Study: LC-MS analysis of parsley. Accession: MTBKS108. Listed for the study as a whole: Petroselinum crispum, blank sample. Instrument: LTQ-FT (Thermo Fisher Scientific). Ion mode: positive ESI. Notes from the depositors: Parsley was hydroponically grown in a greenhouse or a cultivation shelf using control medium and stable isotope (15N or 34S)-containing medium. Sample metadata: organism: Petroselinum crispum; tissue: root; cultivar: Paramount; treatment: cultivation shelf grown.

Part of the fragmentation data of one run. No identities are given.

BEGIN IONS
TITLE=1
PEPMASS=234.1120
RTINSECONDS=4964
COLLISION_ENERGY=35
160.988 5
167.032 4
192.124 4
193.107 10
202.117 8
204.038 17
206.033 71
219.048 100
END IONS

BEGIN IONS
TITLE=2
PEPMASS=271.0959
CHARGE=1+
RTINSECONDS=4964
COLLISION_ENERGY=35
203.002 100
END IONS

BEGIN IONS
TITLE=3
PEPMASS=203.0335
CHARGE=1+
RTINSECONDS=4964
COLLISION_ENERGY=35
131.021 14
146.964 29
158.972 25
175.103 100
185.026 5
END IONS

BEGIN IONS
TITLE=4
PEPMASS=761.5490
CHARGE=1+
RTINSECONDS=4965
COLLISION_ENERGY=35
281.230 13
409.241 83
426.021 14
434.461 14
519.441 18
573.452 16
583.421 18
593.490 45
603.729 13
634.442 15
672.425 15
684.196 14
701.836 20
715.357 13
717.479 23
743.396 100
744.540 19
753.441 14
END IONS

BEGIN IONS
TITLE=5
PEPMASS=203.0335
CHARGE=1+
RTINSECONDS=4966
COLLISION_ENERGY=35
130.963 14
147.050 28
158.999 25
174.980 100
185.052 4
END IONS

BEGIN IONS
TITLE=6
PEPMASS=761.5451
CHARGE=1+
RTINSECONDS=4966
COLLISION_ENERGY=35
319.222 11
369.754 10
409.332 91
431.363 11
470.835 9
515.861 10
569.491 12
571.338 9
577.410 11
593.459 35
623.343 9
687.474 15
699.413 10
715.728 22
716.820 10
729.085 9
743.436 100
744.152 12
END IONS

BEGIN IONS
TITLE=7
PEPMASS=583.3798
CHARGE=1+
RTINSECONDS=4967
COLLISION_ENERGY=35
497.394 12
515.418 100
END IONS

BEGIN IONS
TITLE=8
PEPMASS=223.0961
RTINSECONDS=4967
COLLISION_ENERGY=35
135.083 3
163.084 6
165.020 27
177.040 8
182.037 15
191.119 31
193.037 70
195.038 100
205.089 4
207.010 27
208.076 27
END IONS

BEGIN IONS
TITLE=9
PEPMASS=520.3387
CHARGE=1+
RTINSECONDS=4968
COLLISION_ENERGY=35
184.036 56
337.330 4
502.458 100
END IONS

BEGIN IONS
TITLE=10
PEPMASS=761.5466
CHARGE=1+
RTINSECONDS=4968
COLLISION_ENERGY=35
371.179 10
399.292 10
409.284 91
434.433 12
505.071 9
519.193 18
549.369 15
591.342 10
593.050 18
593.673 11
597.415 10
660.627 9
685.749 13
687.487 19
716.673 13
717.600 13
743.398 100
744.356 36
END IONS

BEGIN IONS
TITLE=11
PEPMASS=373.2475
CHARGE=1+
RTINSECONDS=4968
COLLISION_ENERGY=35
203.012 15
204.060 18
283.304 5
291.284 8
296.244 6
297.305 5
314.284 25
315.242 10
324.277 11
325.273 26
331.282 8
339.303 12
340.324 4
342.303 59
343.396 10
346.353 7
357.293 100
358.296 19
END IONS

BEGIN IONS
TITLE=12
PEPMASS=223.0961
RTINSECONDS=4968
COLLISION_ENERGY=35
135.083 5
161.091 3
163.074 5
165.045 24
177.032 7
182.019 13
191.104 28
192.205 6
193.052 72
195.030 100
205.145 5
207.004 27
208.051 25
END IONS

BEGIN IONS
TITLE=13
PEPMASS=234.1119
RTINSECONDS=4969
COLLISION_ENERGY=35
161.029 4
167.103 4
192.160 3
193.037 9
202.185 8
203.998 18
206.012 73
219.053 100
END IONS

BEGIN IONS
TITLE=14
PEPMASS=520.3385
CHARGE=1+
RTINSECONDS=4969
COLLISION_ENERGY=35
184.097 46
337.366 3
502.402 100
END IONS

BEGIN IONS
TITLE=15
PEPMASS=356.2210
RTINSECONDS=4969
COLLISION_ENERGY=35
214.161 10
216.121 5
218.180 7
226.227 8
230.281 5
240.229 8
257.161 5
258.258 5
282.300 5
296.254 21
298.346 5
314.350 9
324.231 100
326.276 10
328.264 25
337.286 11
338.288 31
341.319 11
END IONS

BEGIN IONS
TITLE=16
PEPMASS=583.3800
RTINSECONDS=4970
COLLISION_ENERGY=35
497.419 11
515.464 100
565.428 3
END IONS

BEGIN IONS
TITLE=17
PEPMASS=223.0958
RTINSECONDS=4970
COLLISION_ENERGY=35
135.019 4
160.997 4
163.041 6
165.100 27
177.025 8
182.070 15
191.043 32
192.212 7
193.072 77
195.018 100
205.089 5
207.040 35
208.066 28
END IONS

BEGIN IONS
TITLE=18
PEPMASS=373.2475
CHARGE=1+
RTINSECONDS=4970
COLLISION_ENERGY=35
203.107 17
204.036 20
283.232 5
291.353 7
296.243 4
314.292 27
315.248 13
324.389 10
325.269 23
326.335 6
331.258 5
339.273 9
340.290 6
342.307 61
343.301 17
346.368 8
357.290 100
358.249 38
END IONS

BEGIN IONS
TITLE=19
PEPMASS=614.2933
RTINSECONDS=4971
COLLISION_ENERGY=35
192.779 11
288.104 13
371.133 16
410.953 30
412.276 29
415.498 14
525.218 13
540.444 12
545.094 14
563.589 16
568.147 18
569.827 35
578.505 17
581.448 42
582.640 28
595.380 100
596.352 94
597.547 43
END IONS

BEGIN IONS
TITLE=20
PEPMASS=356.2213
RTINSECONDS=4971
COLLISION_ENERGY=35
200.160 7
214.148 9
218.051 6
226.085 5
230.150 5
240.147 8
258.238 5
282.268 6
296.192 22
298.251 6
306.334 5
314.272 9
324.240 100
326.296 8
328.308 23
337.399 12
338.311 26
341.223 5
END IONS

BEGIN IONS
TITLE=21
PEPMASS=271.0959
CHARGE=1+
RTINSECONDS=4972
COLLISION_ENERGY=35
203.006 50
204.011 100
END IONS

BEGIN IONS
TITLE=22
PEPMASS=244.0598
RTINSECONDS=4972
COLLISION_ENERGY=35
147.088 14
159.136 21
160.092 20
161.138 15
173.048 41
184.196 15
186.160 14
187.108 17
188.128 22
201.113 28
202.182 34
203.037 16
212.165 38
214.989 17
216.094 100
228.013 20
229.055 54
230.139 54
END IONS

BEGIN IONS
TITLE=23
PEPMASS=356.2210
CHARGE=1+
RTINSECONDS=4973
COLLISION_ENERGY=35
200.138 6
214.095 10
218.174 6
226.189 5
230.223 5
240.148 8
258.127 7
282.327 6
296.258 21
306.314 5
314.277 9
324.251 100
326.290 9
328.277 21
337.325 7
338.303 27
339.299 5
341.233 5
END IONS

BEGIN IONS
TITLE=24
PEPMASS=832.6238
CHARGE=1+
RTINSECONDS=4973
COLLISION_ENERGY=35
337.341 5
419.364 19
496.440 100
END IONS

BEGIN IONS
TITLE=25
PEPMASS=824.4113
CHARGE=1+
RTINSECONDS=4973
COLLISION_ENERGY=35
274.112 4
329.153 3
659.576 7
676.995 4
713.431 7
731.368 6
787.928 7
788.566 19
806.355 100
END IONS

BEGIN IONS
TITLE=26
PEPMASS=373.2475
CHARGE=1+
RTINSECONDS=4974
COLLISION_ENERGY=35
203.029 19
204.028 17
205.141 6
291.310 6
297.251 6
303.340 4
314.301 21
315.273 15
324.330 8
325.282 20
326.312 10
331.322 6
339.388 11
340.298 8
342.305 52
343.348 22
357.313 100
358.301 41
END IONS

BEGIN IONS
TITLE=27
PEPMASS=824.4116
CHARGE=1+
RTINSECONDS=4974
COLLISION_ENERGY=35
273.999 7
329.275 4
481.672 5
513.390 4
515.431 4
556.430 3
610.737 3
644.290 3
659.623 7
677.436 5
695.470 5
713.485 10
731.324 4
788.338 37
805.894 21
806.498 100
END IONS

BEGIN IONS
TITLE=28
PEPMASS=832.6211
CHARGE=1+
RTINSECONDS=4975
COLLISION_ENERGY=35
337.375 5
419.387 19
496.433 100
814.507 3
END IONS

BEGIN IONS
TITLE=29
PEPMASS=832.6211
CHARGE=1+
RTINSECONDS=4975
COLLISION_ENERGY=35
337.335 4
419.436 17
420.517 4
496.423 100
497.463 24
END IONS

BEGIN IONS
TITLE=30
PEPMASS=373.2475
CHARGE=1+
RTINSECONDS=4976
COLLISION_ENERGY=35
203.027 34
220.114 5
258.138 5
282.225 6
287.241 4
290.235 11
295.183 6
296.217 4
313.271 32
314.288 8
323.259 11
324.260 25
328.394 4
330.331 8
338.262 11
341.306 62
345.411 6
356.312 100
END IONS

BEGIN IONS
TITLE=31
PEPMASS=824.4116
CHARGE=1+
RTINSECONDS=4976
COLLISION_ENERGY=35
329.257 4
481.387 3
515.293 4
659.385 6
677.445 4
713.522 10
731.515 3
749.522 4
788.374 31
805.733 9
806.431 100
END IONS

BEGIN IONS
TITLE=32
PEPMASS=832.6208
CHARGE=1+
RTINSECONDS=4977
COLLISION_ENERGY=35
337.401 5
419.335 20
496.461 100
END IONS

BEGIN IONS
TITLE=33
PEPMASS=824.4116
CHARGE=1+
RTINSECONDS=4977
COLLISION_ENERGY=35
274.138 4
329.211 5
481.470 4
513.276 3
659.314 5
677.392 4
713.497 6
731.510 3
788.378 27
789.386 4
806.381 100
807.518 17
END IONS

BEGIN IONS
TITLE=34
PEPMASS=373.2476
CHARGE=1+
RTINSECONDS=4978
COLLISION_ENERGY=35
203.041 34
220.097 6
258.173 3
282.213 5
287.310 4
290.219 9
295.183 5
296.265 4
313.254 26
314.306 7
323.249 9
324.318 26
328.301 3
330.285 6
338.305 10
341.277 62
345.314 7
356.326 100
END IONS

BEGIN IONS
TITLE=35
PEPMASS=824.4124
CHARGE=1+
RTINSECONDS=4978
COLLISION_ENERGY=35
274.189 3
329.151 4
481.322 4
513.240 3
659.504 5
713.444 7
731.464 4
788.411 27
806.393 100
807.444 8
END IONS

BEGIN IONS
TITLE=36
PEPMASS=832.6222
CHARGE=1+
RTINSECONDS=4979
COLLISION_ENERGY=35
337.318 6
419.370 18
420.430 4
496.452 100
497.517 26
END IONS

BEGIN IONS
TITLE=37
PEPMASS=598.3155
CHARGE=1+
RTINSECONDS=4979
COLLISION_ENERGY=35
182.020 7
184.916 9
244.078 9
262.072 100
337.336 4
438.757 5
502.548 3
580.332 32
END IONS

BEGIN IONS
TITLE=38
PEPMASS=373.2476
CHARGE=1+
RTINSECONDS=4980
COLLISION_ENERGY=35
203.160 32
220.097 5
258.211 4
282.177 6
290.278 8
295.197 6
302.364 5
313.228 28
314.256 6
323.274 9
324.287 25
328.312 4
330.309 6
338.266 9
341.266 60
345.362 7
355.434 16
356.321 100
END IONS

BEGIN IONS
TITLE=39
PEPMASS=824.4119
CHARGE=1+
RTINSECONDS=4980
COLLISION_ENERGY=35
274.232 3
659.396 5
677.320 4
713.474 8
731.540 4
749.467 3
788.385 27
789.446 4
806.419 100
807.537 15
END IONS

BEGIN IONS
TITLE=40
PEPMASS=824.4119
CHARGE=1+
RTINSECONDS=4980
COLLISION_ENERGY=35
329.251 3
660.511 5
714.620 7
732.444 3
750.323 3
789.424 27
790.508 3
807.403 100
808.555 10
END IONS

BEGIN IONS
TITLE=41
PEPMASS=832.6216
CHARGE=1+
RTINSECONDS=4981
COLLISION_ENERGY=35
337.322 5
419.328 17
420.447 5
496.438 100
497.461 26
END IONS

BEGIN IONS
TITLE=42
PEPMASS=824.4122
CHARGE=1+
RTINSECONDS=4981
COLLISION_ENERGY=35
274.161 3
482.385 3
660.460 3
714.448 9
732.403 3
789.430 28
807.413 100
808.584 5
END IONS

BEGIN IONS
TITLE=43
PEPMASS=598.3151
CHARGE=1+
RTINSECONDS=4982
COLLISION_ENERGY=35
182.148 6
184.976 7
244.085 8
262.032 100
279.778 4
438.708 12
579.588 4
580.514 23
END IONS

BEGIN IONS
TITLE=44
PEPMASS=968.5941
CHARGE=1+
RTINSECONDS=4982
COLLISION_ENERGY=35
523.538 28
609.397 53
633.744 23
647.416 47
671.525 23
682.346 25
703.340 27
710.287 25
757.728 40
785.886 32
802.682 62
820.769 27
821.641 81
839.350 36
875.438 60
924.454 32
950.104 100
951.818 27
END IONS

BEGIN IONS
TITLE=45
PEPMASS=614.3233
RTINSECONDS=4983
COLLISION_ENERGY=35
351.076 20
429.504 19
454.996 24
476.391 17
488.319 18
501.463 22
515.347 20
525.164 44
528.559 40
537.522 19
551.156 27
567.459 19
571.760 41
577.499 19
578.585 39
595.508 100
596.597 75
603.431 21
END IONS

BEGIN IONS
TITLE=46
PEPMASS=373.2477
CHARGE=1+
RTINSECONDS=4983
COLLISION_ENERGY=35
203.037 33
204.119 6
220.081 5
290.268 8
296.295 5
313.305 25
314.285 15
323.240 9
324.256 26
325.300 9
330.293 6
338.351 9
339.341 6
341.300 57
342.278 21
345.337 7
356.292 100
357.326 35
END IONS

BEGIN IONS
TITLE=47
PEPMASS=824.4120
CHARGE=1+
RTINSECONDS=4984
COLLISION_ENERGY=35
660.503 4
678.229 3
714.458 7
789.433 26
807.421 100
808.601 6
END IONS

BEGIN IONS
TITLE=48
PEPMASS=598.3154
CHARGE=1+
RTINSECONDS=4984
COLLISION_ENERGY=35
182.116 6
184.902 7
202.906 3
244.071 7
262.045 100
279.749 4
337.420 4
438.769 11
439.409 3
502.437 4
580.396 30
END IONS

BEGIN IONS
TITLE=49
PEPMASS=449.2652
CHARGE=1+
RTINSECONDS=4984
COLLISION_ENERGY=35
169.040 7
245.228 6
263.311 5
337.341 100
430.519 9
431.307 37
END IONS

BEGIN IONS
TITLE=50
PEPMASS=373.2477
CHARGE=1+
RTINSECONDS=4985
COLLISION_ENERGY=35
203.097 32
282.203 5
290.343 8
295.207 6
296.249 5
313.288 26
314.280 11
323.301 8
324.219 24
325.280 7
330.274 7
338.300 9
339.290 7
341.283 57
342.326 18
345.263 6
356.333 100
357.275 34
END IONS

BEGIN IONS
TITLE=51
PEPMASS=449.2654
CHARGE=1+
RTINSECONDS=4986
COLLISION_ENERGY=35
168.969 8
263.201 8
337.380 100
418.808 3
431.356 42
END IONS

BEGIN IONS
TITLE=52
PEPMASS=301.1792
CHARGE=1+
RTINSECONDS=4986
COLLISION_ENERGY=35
188.124 27
189.161 36
202.134 18
216.200 10
217.119 8
230.100 8
241.144 100
258.266 10
259.306 23
260.156 8
269.243 17
272.270 36
273.189 26
282.247 18
283.155 31
284.188 9
286.166 47
287.141 8
END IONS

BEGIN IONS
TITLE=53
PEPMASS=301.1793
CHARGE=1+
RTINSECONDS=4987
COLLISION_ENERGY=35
177.092 9
188.017 26
189.125 21
202.167 9
216.127 8
217.059 7
241.072 100
245.170 17
256.215 8
258.131 8
259.149 20
260.223 7
269.240 14
272.260 13
273.226 20
282.242 13
283.252 17
286.289 30
END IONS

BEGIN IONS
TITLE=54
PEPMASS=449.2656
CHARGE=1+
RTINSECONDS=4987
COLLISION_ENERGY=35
169.072 8
263.278 7
337.334 100
431.223 40
END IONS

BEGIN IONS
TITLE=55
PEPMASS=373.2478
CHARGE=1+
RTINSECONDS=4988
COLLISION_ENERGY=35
203.023 32
204.052 7
220.235 5
230.119 5
290.252 7
313.268 26
314.262 21
324.296 27
325.305 10
328.123 6
330.211 7
338.309 10
339.377 7
341.312 58
342.366 23
345.336 6
356.325 100
357.273 45
END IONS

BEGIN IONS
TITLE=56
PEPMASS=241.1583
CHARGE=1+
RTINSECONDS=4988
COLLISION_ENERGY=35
84.972 14
91.014 21
104.996 19
113.018 63
115.051 16
117.046 20
128.086 35
129.020 72
131.120 22
141.058 14
143.014 59
155.100 18
157.062 59
167.137 16
170.079 17
171.058 100
185.125 17
213.220 13
END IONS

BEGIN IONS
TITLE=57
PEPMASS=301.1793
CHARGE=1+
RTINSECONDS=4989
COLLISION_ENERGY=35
113.063 4
189.065 5
216.113 3
241.084 100
245.206 16
259.154 11
269.277 4
272.238 6
273.284 7
282.126 5
283.192 9
286.233 6
END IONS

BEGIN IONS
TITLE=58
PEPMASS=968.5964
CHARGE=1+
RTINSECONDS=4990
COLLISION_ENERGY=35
411.148 35
457.351 33
573.585 36
608.233 47
643.464 100
678.275 98
736.451 47
743.262 34
764.276 37
808.426 44
839.488 60
876.410 43
893.638 57
894.480 64
902.054 40
922.116 48
923.783 53
945.119 37
END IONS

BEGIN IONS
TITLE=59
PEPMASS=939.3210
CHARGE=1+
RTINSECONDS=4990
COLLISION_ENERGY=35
285.287 23
345.702 22
597.398 23
613.585 41
631.578 45
699.172 24
714.939 34
742.867 47
744.077 100
807.192 27
809.483 52
818.250 70
824.581 29
839.709 25
880.601 31
902.632 24
920.273 92
921.450 52
END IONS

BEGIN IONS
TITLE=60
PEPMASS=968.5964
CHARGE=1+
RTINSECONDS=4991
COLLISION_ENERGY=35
464.202 47
590.238 30
661.454 32
701.700 35
715.137 26
718.705 32
806.418 57
810.781 35
821.952 46
824.240 38
838.706 26
839.425 100
879.006 33
893.602 38
932.841 44
935.802 40
950.008 94
950.929 31
END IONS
